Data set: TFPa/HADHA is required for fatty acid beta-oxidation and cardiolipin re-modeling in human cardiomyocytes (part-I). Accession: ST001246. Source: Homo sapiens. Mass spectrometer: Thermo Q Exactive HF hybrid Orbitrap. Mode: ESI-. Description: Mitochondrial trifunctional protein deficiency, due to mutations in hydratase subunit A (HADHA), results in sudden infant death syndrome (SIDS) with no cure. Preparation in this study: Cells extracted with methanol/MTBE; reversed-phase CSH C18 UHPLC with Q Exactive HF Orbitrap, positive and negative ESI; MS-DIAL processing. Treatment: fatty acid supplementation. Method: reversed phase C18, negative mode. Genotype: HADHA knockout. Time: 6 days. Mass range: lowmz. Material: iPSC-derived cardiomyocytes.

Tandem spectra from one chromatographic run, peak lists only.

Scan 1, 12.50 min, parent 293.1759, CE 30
71.013 / 6 | 96.959 / 5 | 192.115 / 5 | 193.160 / 8 | 220.147 / 33 | 221.154 / 93 | 236.105 / 100 | 293.178 / 32

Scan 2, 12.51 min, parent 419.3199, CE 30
113.059 / 99 | 126.863 / 71 | 132.019 / 80 | 187.810 / 86 | 219.958 / 77 | 225.112 / 100 | 302.792 / 96

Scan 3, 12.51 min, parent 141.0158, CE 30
84.580 / 66 | 98.058 / 66 | 125.088 / 100 | 128.122 / 75

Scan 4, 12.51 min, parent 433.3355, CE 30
83.037 / 12 | 94.975 / 12 | 97.065 / 11 | 118.115 / 12 | 181.129 / 11 | 218.044 / 27 | 241.052 / 14 | 244.975 / 22 | 283.168 / 12 | 331.268 / 100 | 373.314 / 60 | 417.981 / 13 | 420.276 / 12

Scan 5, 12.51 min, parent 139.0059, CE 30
96.959 / 100 | 139.006 / 39

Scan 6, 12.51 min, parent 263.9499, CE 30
129.950 / 21 | 158.938 / 79 | 161.918 / 76 | 179.929 / 19 | 203.929 / 100 | 204.936 / 28 | 263.950 / 43

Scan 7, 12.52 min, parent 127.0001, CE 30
76.805 / 99 | 79.956 / 98 | 82.837 / 100

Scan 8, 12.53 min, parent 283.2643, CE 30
70.814 / 1 | 216.238 / 1 | 283.264 / 100

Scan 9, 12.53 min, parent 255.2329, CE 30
255.168 / 1 | 255.233 / 100 | 255.317 / 1

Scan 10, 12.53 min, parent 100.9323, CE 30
99.925 / 44 | 100.932 / 100 | 100.953 / 1

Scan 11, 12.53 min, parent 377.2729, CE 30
116.074 / 10 | 213.086 / 100 | 295.234 / 12 | 345.168 / 16

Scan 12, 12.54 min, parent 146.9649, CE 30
74.171 / 79 | 79.860 / 74 | 102.770 / 81 | 105.176 / 92 | 117.444 / 78 | 127.902 / 83 | 137.790 / 100

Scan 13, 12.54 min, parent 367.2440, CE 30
71.414 / 16 | 95.262 / 17 | 158.257 / 16 | 179.366 / 19 | 215.401 / 100 | 224.982 / 20

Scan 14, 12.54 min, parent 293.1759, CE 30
71.012 / 7 | 96.959 / 4 | 193.159 / 10 | 220.147 / 34 | 221.154 / 93 | 236.105 / 100 | 293.178 / 36

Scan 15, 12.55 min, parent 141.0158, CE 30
96.108 / 95 | 98.955 / 100 | 100.187 / 88 | 105.211 / 75 | 114.217 / 94

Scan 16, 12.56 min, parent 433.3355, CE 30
218.037 / 42 | 244.974 / 22 | 331.268 / 100 | 373.315 / 58

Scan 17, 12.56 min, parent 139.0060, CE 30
96.959 / 100 | 139.006 / 34

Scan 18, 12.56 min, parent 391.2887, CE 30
112.826 / 12 | 131.598 / 14 | 180.633 / 12 | 208.327 / 12 | 216.551 / 29 | 292.876 / 16 | 331.268 / 100

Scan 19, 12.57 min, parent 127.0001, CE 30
81.504 / 100 | 88.579 / 96 | 90.916 / 89 | 97.530 / 97

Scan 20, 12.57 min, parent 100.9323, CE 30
99.925 / 42 | 100.932 / 100 | 100.953 / 1

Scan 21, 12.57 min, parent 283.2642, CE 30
70.814 / 1 | 283.264 / 100

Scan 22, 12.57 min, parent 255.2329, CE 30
115.919 / 1 | 255.233 / 100

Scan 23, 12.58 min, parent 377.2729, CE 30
115.920 / 15 | 146.047 / 9 | 148.859 / 9 | 213.074 / 100 | 277.099 / 11 | 304.248 / 16

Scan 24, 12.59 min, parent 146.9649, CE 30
82.669 / 85 | 86.264 / 100 | 96.063 / 98 | 120.956 / 83

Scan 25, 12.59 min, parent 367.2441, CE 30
253.744 / 63 | 304.247 / 100

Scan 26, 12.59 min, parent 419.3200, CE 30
87.008 / 100 | 285.277 / 71 | 411.008 / 66

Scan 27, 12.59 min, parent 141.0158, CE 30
82.536 / 57 | 115.920 / 100

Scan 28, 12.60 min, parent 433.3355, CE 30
195.219 / 13 | 216.152 / 65 | 244.976 / 21 | 331.266 / 90 | 373.314 / 100

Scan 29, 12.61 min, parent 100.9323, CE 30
99.925 / 44 | 100.932 / 100

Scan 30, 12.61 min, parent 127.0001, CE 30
72.157 / 86 | 80.153 / 100 | 83.839 / 85 | 112.129 / 71

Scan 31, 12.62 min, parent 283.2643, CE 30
216.239 / 1 | 283.264 / 100

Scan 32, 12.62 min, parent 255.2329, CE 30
115.920 / 1 | 255.233 / 100

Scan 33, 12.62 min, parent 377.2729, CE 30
111.003 / 15 | 115.919 / 32 | 158.974 / 28 | 213.068 / 78 | 213.094 / 100 | 304.243 / 23

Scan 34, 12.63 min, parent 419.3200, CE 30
113.060 / 53 | 218.249 / 100 | 218.271 / 68 | 403.676 / 49

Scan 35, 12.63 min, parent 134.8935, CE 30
99.924 / 2 | 134.894 / 100

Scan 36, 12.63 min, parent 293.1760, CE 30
71.012 / 7 | 193.159 / 8 | 220.146 / 33 | 221.154 / 93 | 236.105 / 100 | 293.177 / 25

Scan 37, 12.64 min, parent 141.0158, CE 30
114.030 / 89 | 120.076 / 84 | 127.001 / 100

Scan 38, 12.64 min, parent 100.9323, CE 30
99.925 / 41 | 100.932 / 100

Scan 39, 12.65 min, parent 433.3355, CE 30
89.087 / 20 | 192.038 / 20 | 216.147 / 80 | 216.169 / 33 | 244.976 / 38 | 295.837 / 22 | 331.267 / 79 | 355.283 / 22 | 373.314 / 100

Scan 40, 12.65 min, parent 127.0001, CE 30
72.044 / 84 | 74.618 / 91 | 89.197 / 88 | 104.256 / 97 | 117.379 / 100
